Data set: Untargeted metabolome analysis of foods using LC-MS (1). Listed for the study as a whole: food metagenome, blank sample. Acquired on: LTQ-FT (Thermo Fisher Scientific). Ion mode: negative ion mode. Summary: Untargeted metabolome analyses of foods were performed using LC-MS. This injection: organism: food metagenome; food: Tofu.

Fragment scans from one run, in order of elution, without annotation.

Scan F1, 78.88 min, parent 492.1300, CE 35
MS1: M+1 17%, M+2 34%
454.255 41
455.216 22
456.292 100
457.291 1

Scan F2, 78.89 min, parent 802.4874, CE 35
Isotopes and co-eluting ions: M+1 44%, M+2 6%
249.157 2
275.126 1
277.204 1
293.256 100
294.336 16
296.205 2
329.231 43
330.405 8
458.315 1
465.368 1
472.248 2
490.339 2
508.228 2
526.363 24
527.458 6
715.686 1
757.341 5

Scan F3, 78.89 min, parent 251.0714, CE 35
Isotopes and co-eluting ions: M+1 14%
84.912 11
110.844 4
174.052 4
178.831 3
181.012 14
183.225 13
189.107 5
193.095 5
203.061 3
207.037 100
208.059 54
209.211 59
214.944 89
218.189 5
221.164 7
222.050 12
223.022 51
230.808 6
232.996 41
235.041 9

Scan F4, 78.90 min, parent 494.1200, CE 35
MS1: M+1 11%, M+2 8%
283.096 1
448.277 2
449.264 2
450.680 2
455.186 18
456.214 100
457.259 44
458.194 62
459.164 2
475.492 1
479.254 3

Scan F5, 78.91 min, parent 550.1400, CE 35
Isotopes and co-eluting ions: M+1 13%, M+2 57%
159.025 1
201.781 21
219.944 88
236.041 1
242.234 1
251.007 2
306.183 7
339.049 2
351.864 1
377.862 1
380.316 1
383.894 1
386.157 2
394.837 2
430.303 1
442.127 2
450.051 1
454.248 100
455.219 1
456.294 8
457.747 1
460.316 2
476.375 6
496.788 2
504.151 3
505.160 2
506.445 3
508.284 1
512.155 2
514.187 63
531.761 6
532.816 5
543.396 2

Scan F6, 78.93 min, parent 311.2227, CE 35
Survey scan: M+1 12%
125.079 1
165.147 3
171.087 23
182.178 2
183.135 2
197.165 3
198.118 3
199.112 3
201.073 100
211.154 2
212.203 4
251.300 1
269.220 2
277.279 35
293.279 3
294.272 17
295.263 62

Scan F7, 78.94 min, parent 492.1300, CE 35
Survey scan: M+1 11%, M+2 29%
454.217 53
455.264 30
456.209 100
457.319 1

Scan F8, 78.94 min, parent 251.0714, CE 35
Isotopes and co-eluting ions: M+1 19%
109.140 8
149.137 5
160.854 75
167.146 9
179.011 7
179.847 11
195.135 5
202.849 5
207.224 100
208.035 42
209.198 28
212.954 4
214.819 43
215.996 5
221.773 10
223.041 35
225.187 11
232.122 5
232.978 44
235.189 5

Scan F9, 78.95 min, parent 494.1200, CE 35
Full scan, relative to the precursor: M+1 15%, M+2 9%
451.929 1
455.176 24
456.222 100
457.201 45
458.194 82
459.085 4
475.705 4
476.416 3

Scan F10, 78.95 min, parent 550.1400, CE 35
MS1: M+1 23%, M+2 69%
201.852 16
218.108 4
219.867 80
220.783 1
246.002 1
271.118 2
292.714 1
310.190 1
316.228 1
326.856 1
338.252 2
344.044 2
358.140 2
365.158 1
369.399 1
379.233 2
398.022 1
407.045 2
448.498 1
449.186 2
454.337 100
459.775 4
462.258 4
470.224 1
475.087 1
475.922 6
476.547 4
478.444 2
492.246 3
496.207 4
498.405 1
505.014 7
512.125 3
514.159 62
532.270 5
535.457 1

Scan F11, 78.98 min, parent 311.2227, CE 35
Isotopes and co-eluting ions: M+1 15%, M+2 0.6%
128.973 6
169.165 4
181.187 8
183.036 7
193.192 2
195.191 2
197.117 26
199.159 13
211.182 31
227.080 5
249.238 3
265.309 4
267.255 3
275.284 9
291.330 2
293.257 100

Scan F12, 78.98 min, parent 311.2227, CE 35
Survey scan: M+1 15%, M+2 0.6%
125.012 2
127.009 2
137.026 1
139.180 1
155.121 3
165.116 2
171.071 26
183.220 2
185.177 1
197.077 2
199.156 4
201.099 100
211.081 2
212.242 4
266.241 1
267.317 2
269.217 2
276.105 2
294.326 17
295.279 66

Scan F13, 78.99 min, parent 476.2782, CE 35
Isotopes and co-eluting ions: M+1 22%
214.043 1
279.334 100
440.131 2
457.806 1

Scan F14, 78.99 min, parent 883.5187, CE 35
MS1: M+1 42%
255.243 6
297.150 4
315.258 2
329.285 100
330.270 21
391.210 15
392.344 3
465.341 63
466.428 6
553.345 17
554.361 5
571.427 14
572.357 6
627.409 41
628.451 7
645.290 4
646.649 2
692.629 1
721.382 6
722.650 6
820.071 1
828.415 2
832.447 1
866.497 2

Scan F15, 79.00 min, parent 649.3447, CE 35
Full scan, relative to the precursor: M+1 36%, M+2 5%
279.304 5
323.184 6
341.117 33
431.193 1
603.181 100
630.773 2

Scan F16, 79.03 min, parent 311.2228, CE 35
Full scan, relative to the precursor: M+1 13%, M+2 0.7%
129.010 4
169.109 5
171.111 2
181.171 7
183.024 10
193.203 3
195.168 1
197.182 24
199.170 12
211.130 35
227.124 6
249.240 3
265.325 5
267.240 3
275.283 10
291.294 2
293.230 100

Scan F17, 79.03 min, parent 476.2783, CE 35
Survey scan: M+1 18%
214.025 1
279.263 100
440.287 1

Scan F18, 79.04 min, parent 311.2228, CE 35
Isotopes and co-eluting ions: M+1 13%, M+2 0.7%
127.019 1
155.132 2
165.169 2
171.147 26
182.010 1
183.169 2
197.161 1
198.855 6
201.081 100
211.205 1
212.209 3
228.140 2
241.237 1
251.187 8
253.263 1
269.261 3
277.222 38
277.905 1
293.277 3
295.267 74

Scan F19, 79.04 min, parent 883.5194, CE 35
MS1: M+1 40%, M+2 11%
297.039 4
329.262 100
330.322 13
391.294 9
392.006 1
409.450 1
465.358 36
466.377 8
535.691 1
553.392 12
554.388 6
571.541 16
572.508 4
627.433 34
628.527 9
645.467 3
646.451 1
704.912 2
721.523 13
722.442 6
725.730 1
732.312 1
804.590 1
816.296 1
838.476 1
848.086 2
852.999 2

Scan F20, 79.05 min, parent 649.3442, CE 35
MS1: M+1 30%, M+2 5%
244.997 2
263.304 2
279.287 2
323.208 8
324.229 3
329.392 1
341.224 30
342.184 21
590.052 1
603.165 33
604.301 100
615.601 1

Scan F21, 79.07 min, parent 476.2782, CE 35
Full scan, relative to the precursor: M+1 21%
214.104 1
279.248 100

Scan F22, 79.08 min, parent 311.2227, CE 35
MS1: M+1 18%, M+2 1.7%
129.000 3
169.126 4
171.185 2
181.176 7
182.987 14
184.008 2
193.200 3
195.160 4
197.091 24
198.102 1
199.146 10
201.119 1
211.192 33
227.154 7
239.235 1
267.315 5
275.346 11
283.303 3
291.194 1
293.284 100

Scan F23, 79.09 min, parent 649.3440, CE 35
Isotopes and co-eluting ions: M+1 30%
279.292 5
280.243 3
323.197 8
324.297 4
341.160 44
342.096 16
586.469 2
603.293 44
604.253 100
606.468 1
612.625 2
614.131 2

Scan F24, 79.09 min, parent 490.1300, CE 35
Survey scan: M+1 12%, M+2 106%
452.218 2
454.176 100
455.152 2

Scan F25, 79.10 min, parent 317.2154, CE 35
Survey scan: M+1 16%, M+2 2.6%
299.251 100
301.194 3

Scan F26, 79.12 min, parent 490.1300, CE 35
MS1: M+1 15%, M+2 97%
443.296 1
452.282 2
454.174 100

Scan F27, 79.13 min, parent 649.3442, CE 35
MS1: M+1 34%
279.280 2
280.297 4
322.687 2
323.326 6
324.208 3
341.192 31
342.112 15
603.217 24
604.236 100
614.275 1
632.109 1

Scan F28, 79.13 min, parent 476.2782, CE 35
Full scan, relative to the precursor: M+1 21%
214.052 2
279.293 100
280.306 44

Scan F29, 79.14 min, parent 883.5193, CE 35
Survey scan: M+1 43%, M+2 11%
256.308 2
259.046 2
293.345 2
297.139 3
328.228 1
329.260 100
330.363 32
391.227 10
392.197 2
465.312 42
466.397 5
553.376 8
554.396 3
571.405 15
572.565 1
614.376 1
627.361 37
628.433 12
637.168 2
645.427 4
687.570 1
721.433 11
722.319 9
722.930 2
734.999 2
804.957 1
812.415 1
832.329 1
861.493 2
864.538 1

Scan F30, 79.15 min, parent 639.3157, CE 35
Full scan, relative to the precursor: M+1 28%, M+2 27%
219.963 12
267.223 8
297.984 8
306.721 19
309.288 8
341.244 35
361.195 17
391.091 7
393.414 10
412.406 9
436.768 22
455.274 11
463.260 10
463.986 29
474.767 7
477.080 37
495.364 7
502.233 8
503.579 13
519.145 10
522.574 7
533.536 19
541.504 23
554.526 17
558.234 30
559.326 19
565.660 10
573.826 12
582.985 7
593.168 58
594.686 9
595.791 8
601.011 26
603.228 100
621.416 47
630.810 14

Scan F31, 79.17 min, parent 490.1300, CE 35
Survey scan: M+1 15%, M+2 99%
452.305 3
454.186 100
455.227 2

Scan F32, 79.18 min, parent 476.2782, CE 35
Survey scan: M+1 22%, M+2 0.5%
214.124 2
279.279 100
280.335 88

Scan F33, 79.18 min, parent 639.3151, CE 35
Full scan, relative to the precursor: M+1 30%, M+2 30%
197.051 56
323.051 11
327.212 13
328.402 5
341.379 16
357.051 6
361.371 14
371.254 14
386.765 9
411.931 29
476.331 29
477.339 80
488.275 13
490.439 5
497.449 18
498.957 4
523.630 15
527.374 6
531.095 27
542.405 9
543.071 8
546.996 10
548.421 32
570.693 8
579.061 3
587.408 8
601.085 79
603.361 100
611.574 23
621.305 93

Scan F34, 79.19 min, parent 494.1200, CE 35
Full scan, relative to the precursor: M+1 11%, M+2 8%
448.300 2
450.389 2
452.007 2
453.345 1
455.244 12
456.223 100
457.416 36
458.320 55
476.452 2
479.030 2
485.210 2

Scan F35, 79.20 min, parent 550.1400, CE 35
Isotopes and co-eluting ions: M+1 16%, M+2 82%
166.983 1
201.897 10
219.886 58
279.942 2
283.183 1
295.175 2
300.190 2
306.280 1
316.081 3
329.225 2
344.211 1
370.142 2
377.993 2
434.485 1
445.538 1
453.181 4
454.294 100
456.365 1
460.410 2
462.338 3
465.831 1
476.391 15
478.337 2
491.538 2
503.231 1
511.231 1
512.063 7
513.610 12
514.297 31
531.059 1
532.230 4
535.278 1

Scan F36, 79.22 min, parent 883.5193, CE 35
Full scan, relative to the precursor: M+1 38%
255.313 8
297.164 9
329.303 100
330.326 2
391.261 9
392.424 1
454.521 1
465.228 42
538.949 2
553.464 14
567.286 2
571.390 22
602.059 1
627.489 42
645.347 2
721.101 11
721.710 15
722.440 2
725.571 4
751.906 1
759.861 1
783.636 1
825.522 2
831.458 3
832.661 3
836.790 4
838.688 1
839.887 1
844.573 2
864.765 6
865.712 3

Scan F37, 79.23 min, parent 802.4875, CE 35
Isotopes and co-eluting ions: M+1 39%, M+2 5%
248.030 1
293.329 100
295.348 4
327.245 2
329.267 46
343.364 2
433.023 1
458.046 2
471.452 2
472.423 3
476.556 2
490.427 5
508.414 6
526.401 25
631.863 1
742.495 3
755.344 1
756.278 2
758.329 2
766.392 4
784.226 1

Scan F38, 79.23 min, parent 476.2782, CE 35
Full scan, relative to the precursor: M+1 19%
214.052 2
279.253 100
280.278 57

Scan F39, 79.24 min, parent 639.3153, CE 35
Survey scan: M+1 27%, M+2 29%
218.917 6
223.012 15
266.977 18
279.235 33
292.258 14
327.281 9
329.064 13
339.667 11
341.241 40
351.130 12
359.272 11
405.235 12
431.191 8
471.207 9
477.107 100
506.016 6
507.065 10
531.117 26
554.964 13
559.645 5
565.103 6
579.049 30
585.658 10
592.405 32
593.376 13
595.307 25
603.249 47
604.248 26
611.586 21
615.619 17
620.148 10
620.902 59
621.677 10
622.292 12
624.755 18
628.914 12

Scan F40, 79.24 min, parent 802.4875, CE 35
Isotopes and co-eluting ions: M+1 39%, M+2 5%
291.255 3
293.256 100
294.244 20
311.339 3
327.360 1
329.355 45
340.890 1
455.385 2
465.200 2
490.165 2
492.428 1
508.247 3
526.315 25
527.344 7
543.751 2
666.462 1
785.417 1
